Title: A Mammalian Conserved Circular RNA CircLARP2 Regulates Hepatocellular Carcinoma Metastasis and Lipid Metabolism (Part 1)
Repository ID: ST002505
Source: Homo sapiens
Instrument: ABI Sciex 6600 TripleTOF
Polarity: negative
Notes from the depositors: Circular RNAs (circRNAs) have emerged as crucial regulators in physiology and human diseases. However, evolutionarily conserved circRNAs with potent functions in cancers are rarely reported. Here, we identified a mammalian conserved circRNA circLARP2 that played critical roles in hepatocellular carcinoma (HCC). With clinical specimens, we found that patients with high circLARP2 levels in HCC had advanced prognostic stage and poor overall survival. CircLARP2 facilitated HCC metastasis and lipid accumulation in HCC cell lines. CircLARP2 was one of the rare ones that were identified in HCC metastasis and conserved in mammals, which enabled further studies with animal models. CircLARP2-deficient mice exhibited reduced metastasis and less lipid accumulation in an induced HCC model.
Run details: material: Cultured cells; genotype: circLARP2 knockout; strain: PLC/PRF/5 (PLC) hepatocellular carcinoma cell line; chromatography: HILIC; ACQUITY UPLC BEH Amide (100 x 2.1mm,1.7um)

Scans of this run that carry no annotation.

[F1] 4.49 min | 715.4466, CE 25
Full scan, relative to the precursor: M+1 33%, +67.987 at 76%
193.848 | 29; 294.364 | 31; 383.318 | 29; 411.208 | 737; 476.862 | 34; 514.476 | 32; 647.459 | 999; 648.166 | 37

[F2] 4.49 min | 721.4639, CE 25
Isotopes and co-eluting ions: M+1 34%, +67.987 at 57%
112.985 | 157; 153.940 | 55; 281.250 | 441; 349.237 | 999; 585.489 | 203

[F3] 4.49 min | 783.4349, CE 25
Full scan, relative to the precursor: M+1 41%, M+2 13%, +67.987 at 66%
119.090 | 50; 155.030 | 52; 174.956 | 82; 190.811 | 57; 215.843 | 66; 300.189 | 56; 411.208 | 999; 506.832 | 57; 521.656 | 56; 647.458 | 810

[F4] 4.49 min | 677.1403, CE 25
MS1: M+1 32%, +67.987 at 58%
160.959 | 99; 174.956 | 478; 214.825 | 173; 304.916 | 346; 355.230 | 93; 411.208 | 268; 475.887 | 96; 510.838 | 94; 541.165 | 999; 567.327 | 102

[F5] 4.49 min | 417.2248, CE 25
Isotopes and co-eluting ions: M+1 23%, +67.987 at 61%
112.985 | 634; 149.197 | 58; 212.933 | 72; 280.921 | 202; 281.249 | 658; 329.270 | 53; 345.925 | 60; 349.237 | 999; 373.161 | 306; 417.225 | 488

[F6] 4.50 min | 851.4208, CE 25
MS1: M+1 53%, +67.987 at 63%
129.935 | 83; 142.141 | 77; 174.955 | 208; 308.103 | 96; 411.207 | 999; 479.195 | 160; 647.453 | 580; 647.678 | 84; 697.781 | 94; 715.446 | 105

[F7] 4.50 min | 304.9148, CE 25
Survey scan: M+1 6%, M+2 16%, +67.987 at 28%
146.961 | 165; 174.956 | 999; 304.914 | 31

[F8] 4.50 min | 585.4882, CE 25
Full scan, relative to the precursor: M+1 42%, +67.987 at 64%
281.249 | 999; 585.489 | 427

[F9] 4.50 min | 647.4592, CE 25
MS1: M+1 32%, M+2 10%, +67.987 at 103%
133.155 | 10; 281.251 | 25; 490.136 | 11; 647.460 | 999

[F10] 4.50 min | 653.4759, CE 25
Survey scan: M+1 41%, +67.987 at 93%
223.260 | 51; 281.250 | 871; 281.282 | 68; 349.237 | 999; 524.892 | 55; 580.900 | 56; 585.489 | 416

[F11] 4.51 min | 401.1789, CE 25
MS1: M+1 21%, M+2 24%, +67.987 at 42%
96.959 | 112; 96.969 | 159; 112.985 | 230; 264.936 | 32; 313.098 | 57; 331.112 | 176; 333.004 | 36; 357.090 | 144; 371.167 | 54; 401.178 | 999

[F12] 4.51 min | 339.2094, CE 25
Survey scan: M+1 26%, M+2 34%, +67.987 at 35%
95.067 | 25; 111.917 | 28; 112.986 | 33; 140.879 | 25; 202.965 | 39; 215.045 | 54; 281.249 | 160; 339.205 | 999

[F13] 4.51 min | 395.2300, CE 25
146.938 | 171; 174.956 | 373; 186.931 | 40; 190.929 | 337; 191.946 | 109; 242.944 | 87; 246.093 | 37; 271.893 | 40; 367.235 | 533; 395.230 | 999

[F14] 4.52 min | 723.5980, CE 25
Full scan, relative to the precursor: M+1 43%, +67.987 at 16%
283.265 | 999; 284.268 | 47; 723.599 | 232

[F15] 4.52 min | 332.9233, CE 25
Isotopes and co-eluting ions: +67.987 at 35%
112.985 | 999; 171.137 | 59; 174.956 | 129; 265.149 | 188; 307.023 | 71

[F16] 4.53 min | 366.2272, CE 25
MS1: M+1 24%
110.932 | 327; 119.947 | 408; 150.134 | 356; 170.111 | 388; 174.955 | 808; 214.842 | 471; 214.863 | 869; 282.252 | 672; 301.911 | 464; 366.226 | 999

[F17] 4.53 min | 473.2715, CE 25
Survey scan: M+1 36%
145.009 | 72; 188.999 | 326; 228.077 | 51; 473.271 | 999

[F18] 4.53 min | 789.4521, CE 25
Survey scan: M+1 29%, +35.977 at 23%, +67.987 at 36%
112.985 | 425; 281.250 | 366; 320.776 | 99; 349.238 | 999; 417.232 | 85; 426.998 | 95; 585.485 | 178; 761.260 | 95

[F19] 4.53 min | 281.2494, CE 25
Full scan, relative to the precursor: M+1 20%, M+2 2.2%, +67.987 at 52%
234.933 | 5; 281.249 | 999

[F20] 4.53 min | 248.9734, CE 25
112.985 | 999; 180.912 | 106; 180.923 | 62; 180.973 | 28; 248.974 | 696

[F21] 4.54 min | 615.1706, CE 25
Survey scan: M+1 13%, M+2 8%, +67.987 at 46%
146.961 | 43; 174.956 | 648; 215.047 | 80; 242.945 | 129; 353.091 | 31; 411.208 | 999; 411.267 | 63; 479.198 | 89; 547.126 | 54

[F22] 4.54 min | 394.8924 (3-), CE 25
146.938 | 220; 174.956 | 641; 190.928 | 999; 213.816 | 245; 242.944 | 335; 258.919 | 116; 272.426 | 79; 345.337 | 78; 367.236 | 423; 772.070 | 85

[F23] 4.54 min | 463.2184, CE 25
112.984 | 101; 130.983 | 99; 158.978 | 280; 167.012 | 136; 174.956 | 617; 190.928 | 178; 242.946 | 182; 395.228 | 999

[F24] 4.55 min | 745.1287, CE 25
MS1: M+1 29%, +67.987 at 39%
174.957 | 212; 214.756 | 290; 225.769 | 125; 304.916 | 465; 411.210 | 165; 541.168 | 999

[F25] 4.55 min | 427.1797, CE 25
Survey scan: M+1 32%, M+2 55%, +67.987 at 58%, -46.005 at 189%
91.054 | 147; 112.985 | 218; 339.199 | 187; 383.190 | 999

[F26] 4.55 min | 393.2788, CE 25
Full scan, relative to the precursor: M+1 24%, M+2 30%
89.024 | 999; 213.971 | 388; 220.841 | 226; 325.185 | 293

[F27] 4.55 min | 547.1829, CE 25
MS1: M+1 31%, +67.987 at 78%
146.961 | 25; 174.956 | 483; 242.945 | 45; 274.905 | 42; 342.892 | 35; 411.208 | 999

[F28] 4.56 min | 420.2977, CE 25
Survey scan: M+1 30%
120.846 | 168; 148.957 | 391; 174.955 | 194; 197.816 | 162; 203.065 | 177; 215.190 | 403; 216.945 | 999; 284.934 | 412; 378.187 | 181

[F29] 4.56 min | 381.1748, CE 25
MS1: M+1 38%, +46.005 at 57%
99.925 | 90; 115.920 | 81; 116.889 | 44; 116.927 | 274; 174.957 | 104; 176.960 | 59; 326.402 | 51; 381.175 | 999

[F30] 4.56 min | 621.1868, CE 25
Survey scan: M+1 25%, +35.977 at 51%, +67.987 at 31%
112.985 | 999; 113.046 | 126; 248.905 | 218; 281.249 | 126; 349.238 | 535; 383.776 | 135; 485.156 | 270
